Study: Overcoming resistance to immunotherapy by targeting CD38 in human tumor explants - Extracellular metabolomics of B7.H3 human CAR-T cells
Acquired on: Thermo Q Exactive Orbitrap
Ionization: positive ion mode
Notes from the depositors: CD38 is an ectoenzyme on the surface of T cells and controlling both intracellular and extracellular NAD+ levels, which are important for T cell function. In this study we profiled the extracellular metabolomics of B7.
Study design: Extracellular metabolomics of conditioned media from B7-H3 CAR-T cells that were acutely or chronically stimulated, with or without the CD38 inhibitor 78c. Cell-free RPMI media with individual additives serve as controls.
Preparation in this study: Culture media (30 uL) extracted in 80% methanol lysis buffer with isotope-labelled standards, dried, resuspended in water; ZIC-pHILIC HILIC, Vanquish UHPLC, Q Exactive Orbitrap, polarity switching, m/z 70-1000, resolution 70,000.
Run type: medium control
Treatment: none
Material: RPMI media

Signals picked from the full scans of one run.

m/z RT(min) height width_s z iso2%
84.044 9.89 1.8e7 9 1 -
102.055 9.89 1.6e7 9 1 -
184.073 9.89 7.8e6 12 1 -
176.103 9.91 1.0e8 10 1 1
159.077 9.91 8.8e7 13 1 1
198.085 9.91 8.8e6 10 1 -
113.071 9.91 6.3e6 13 1 -
220.082 10.04 8.7e6 13 1 -
134.045 10.06 5.6e7 9 1 1
147.077 10.06 4.4e7 14 - -
309.129 10.06 1.5e7 5 1 -
88.039 10.06 9.0e6 9 1 -
199.044 10.06 6.6e6 9 1 -
116.034 10.06 4.2e6 9 - -
114.091 10.14 4.0e6 32 - -
277.151 10.16 3.9e7 12 1 -
156.077 10.18 3.6e7 24 - -
310.113 10.24 8.0e6 14 1 3
146.081 10.26 3.9e6 8 - -
166.071 10.28 2.6e8 13 1 1
309.129 10.28 2.9e7 5 1 -
342.139 10.28 5.0e6 7 - -
132.066 10.28 4.2e6 15 - -
120.066 10.29 8.0e6 27 - -
276.119 10.31 2.8e7 12 1 2
291.640 10.35 5.5e6 82 1 -
205.082 10.35 4.0e6 10 1 -
146.081 10.35 3.7e6 13 - -
176.067 10.41 4.2e6 9 1 -
230.066 10.51 9.2e6 16 1 -
263.013 10.56 1.9e7 9 1 8
241.031 10.60 3.2e8 10 1 9
337.172 10.60 9.6e6 8 1 -
249.045 10.62 6.3e6 10 1 9
309.129 10.64 7.2e6 5 1 -
260.076 10.68 4.5e6 12 1 -
314.108 10.74 3.5e6 13 1 -
218.125 10.76 3.7e6 15 1 -
309.129 10.78 8.8e7 3 1 2
147.077 10.78 6.1e7 5 1 -
148.061 10.78 1.7e7 5 1 -
342.139 10.78 9.2e6 6 1 -
231.098 10.78 8.4e6 5 1 -
291.119 10.78 7.1e6 7 1 -
165.087 10.78 7.0e6 3 - -
416.861 10.78 6.5e6 12 1 2
295.114 10.78 6.3e6 3 1 -
132.066 10.78 5.7e6 30 - -
310.113 10.78 5.0e6 3 1 -
132.077 10.78 4.7e6 5 - -
133.061 10.78 4.4e6 5 - -
277.103 10.78 4.1e6 3 1 -
268.103 10.78 3.7e6 5 - -
84.044 10.78 3.6e6 5 - -
128.034 10.79 8.2e6 10 1 -
166.071 10.85 9.6e6 6 - -
166.071 10.95 8.8e6 10 - -
247.140 10.95 3.9e6 10 1 -
309.129 11.03 1.8e7 3 - -
130.050 11.03 1.1e7 6 - -
319.161 11.06 1.4e7 13 1 -
441.146 11.06 8.7e6 12 - -
337.172 11.08 6.8e8 13 1 2
146.081 11.08 4.5e6 37 - -
335.156 11.10 5.0e6 13 1 98
146.081 11.16 5.5e6 45 1 -
309.129 11.18 4.5e7 5 1 -
130.050 11.18 2.0e7 5 - -
118.086 11.18 5.7e6 44 - -
273.108 11.18 3.6e6 9 - -
175.144 11.22 2.3e7 13 1 -
128.071 11.24 5.0e6 55 - -
203.150 11.33 6.5e7 17 1 -
233.125 11.33 2.2e7 13 1 1
309.129 11.35 1.4e7 6 1 -
130.050 11.35 9.3e6 15 - -
430.099 11.47 6.1e6 10 1 8
177.087 11.55 7.8e6 19 1 -
277.103 11.55 5.1e6 11 1 2
370.074 11.57 4.5e6 11 1 9
442.147 11.59 6.2e6 13 1 3
130.098 11.59 4.2e6 36 - -
304.162 11.64 4.6e6 12 1 -
205.155 11.68 6.0e6 13 1 -
309.166 11.78 1.9e7 25 1 2
123.040 12.02 3.6e6 50 1 14
189.160 12.16 1.2e7 15 1 -
116.071 12.45 6.2e7 6 1 1
133.097 12.51 6.4e7 16 1 1
115.087 12.51 2.1e7 16 1 -
134.101 12.51 3.5e6 16 1 -
117.074 12.53 4.0e6 6 1 -
117.074 12.57 3.5e6 9 - -
161.129 12.82 2.2e7 15 1 1
101.071 12.86 5.4e6 36 - -
132.102 13.16 6.6e6 76 1 -
177.087 13.28 1.6e7 19 1 1
147.113 13.30 3.8e7 5 - -
156.077 13.34 3.8e6 79 - -
118.086 13.36 4.2e6 83 - -
137.104 13.43 3.9e6 5 - -
84.081 13.51 1.2e7 16 - -
147.113 13.55 3.2e8 19 1 -
130.086 13.55 1.8e8 19 1 -
148.116 13.55 2.2e7 19 1 -
212.095 13.55 1.7e7 29 1 5
131.090 13.55 1.1e7 13 1 -
129.102 13.55 9.1e6 17 1 -
137.104 13.55 6.6e6 9 - -
358.201 13.55 3.8e6 17 - -
155.127 13.57 1.4e7 16 - -
128.071 13.65 4.3e6 23 - -
371.212 13.90 5.5e6 29 - -
175.111 13.98 1.2e7 6 - -
175.108 13.98 4.4e6 13 - -
70.065 14.01 4.0e6 18 1 -
175.119 14.03 1.8e9 24 1 -
176.116 14.03 2.4e7 25 1 -
130.098 14.03 1.7e7 28 1 -
116.071 14.03 1.3e7 26 1 -
219.109 14.03 7.2e6 18 1 -
197.101 14.03 6.8e6 33 1 -
349.231 14.05 3.8e7 18 1 2
158.093 14.05 1.7e7 25 1 -
185.127 14.05 1.4e7 27 - -
523.343 14.05 6.0e6 16 1 -
175.112 14.07 1.3e7 20 - -
177.123 14.09 5.6e6 26 - -
175.129 14.09 4.3e6 24 - -
127.098 14.13 8.2e6 15 - -
127.098 14.19 6.4e6 13 - -
386.207 14.23 4.2e6 31 - -
189.135 14.48 2.7e7 20 1 -
118.086 14.54 5.6e6 27 - -
118.086 14.73 6.0e6 52 - -
128.071 14.73 3.8e6 20 - -
128.071 15.03 3.6e6 109 - -
171.113 15.20 3.6e6 145 1 -
156.077 15.22 3.7e6 88 - -
132.102 16.39 8.0e6 174 - -
118.086 17.10 6.3e6 120 1 -
165.087 17.20 1.9e7 11 - -
165.087 17.38 3.5e7 19 1 1
128.948 17.55 4.3e6 13 - -
130.958 17.57 4.4e6 17 - -
314.903 17.61 1.1e7 31 1 -
486.839 17.66 3.4e7 26 1 3
402.883 17.66 2.9e7 30 - -
252.928 17.66 1.3e7 32 - -
592.829 17.66 1.2e7 26 - -
614.811 17.66 1.1e7 25 - -
822.795 17.66 7.1e6 24 1 -
128.949 17.66 6.0e6 14 - -
275.914 17.66 5.4e6 30 - -
804.758 17.66 5.0e6 23 - -
676.811 17.68 1.1e7 25 - -
658.775 17.68 9.7e6 25 1 4
720.775 17.68 6.3e6 24 - -
716.830 17.70 7.8e6 26 1 -
235.921 17.70 5.6e6 32 - -
128.954 17.76 7.0e8 36 1 -
234.918 17.76 2.3e8 33 - -
274.910 17.76 2.2e8 31 - -
340.882 17.76 1.3e8 30 1 2
380.875 17.76 8.9e7 27 - -
168.946 17.76 8.1e7 34 - -
446.846 17.76 6.3e7 26 1 3
318.900 17.76 3.4e7 30 - -
552.811 17.76 3.0e7 26 1 4
424.865 17.76 2.7e7 29 1 -
486.865 17.76 1.7e7 27 1 -
508.847 17.76 1.7e7 26 - -
570.847 17.76 1.6e7 26 - -
530.829 17.76 1.3e7 27 - -
654.830 17.76 1.2e7 26 1 5
358.893 17.76 1.2e7 30 - -
464.883 17.76 1.1e7 27 - -
636.793 17.76 1.1e7 25 - -
296.918 17.76 1.1e7 33 - -
632.848 17.76 1.1e7 27 1 -
592.803 17.76 1.0e7 25 1 -
698.793 17.76 1.0e7 24 1 -
548.866 17.76 9.2e6 27 - -
526.884 17.76 8.0e6 30 1 -
738.812 17.76 7.8e6 25 - -
800.812 17.76 7.6e6 24 1 5
906.777 17.76 5.4e6 25 - -
884.794 17.76 5.1e6 24 1 -
764.739 17.76 4.4e6 25 - -
212.936 17.76 4.0e6 33 - -
398.885 17.76 3.8e6 29 - -
208.939 17.78 1.7e7 33 - -
782.776 17.78 6.5e6 24 - -
760.793 17.78 5.5e6 24 - -
420.867 17.85 6.3e6 29 - -
130.958 17.85 4.3e6 17 - -
354.895 17.85 4.0e6 29 - -
128.949 17.93 4.4e6 13 - -
128.949 17.99 4.0e6 8 - -
462.821 18.03 6.7e6 10 1 7
502.813 18.03 4.0e6 9 - -
290.884 18.05 3.2e7 11 1 6
356.856 18.05 1.8e7 10 1 5
396.848 18.05 1.2e7 11 1 6
334.874 18.05 5.8e6 11 - -
418.857 18.05 3.7e6 10 - -
250.892 18.06 3.8e7 14 1 7
184.920 18.10 1.6e7 14 1 9
412.823 18.10 4.8e6 12 1 13
144.928 18.12 1.3e8 11 1 7
306.858 18.12 1.4e7 12 1 15
372.830 18.12 7.8e6 13 1 14
160.901 18.14 5.1e7 7 - -
266.866 18.14 1.8e7 13 1 15
78.956 18.14 9.3e6 13 - -
200.894 18.18 7.6e6 13 1 14
160.902 18.20 5.6e7 7 1 15
282.840 18.20 8.2e6 9 1 20
322.832 18.20 5.3e6 10 - -
176.875 18.22 1.2e7 17 1 21
94.930 18.22 6.6e6 20 - -
124.087 18.26 2.2e7 5 - -
118.086 18.63 5.1e6 30 - -
128.954 18.67 1.7e7 5 1 -
168.946 18.67 4.5e6 5 - -
118.086 18.81 5.9e6 4 - -
263.146 18.85 3.7e6 77 1 -
118.086 19.33 7.1e6 70 - -
175.119 19.41 8.3e6 73 1 -
128.954 19.51 3.8e6 11 - -
128.954 19.71 4.8e6 20 1 -
291.640 19.71 4.5e6 80 2 -
171.113 19.71 3.8e6 32 1 -
186.222 19.85 7.3e6 103 1 -
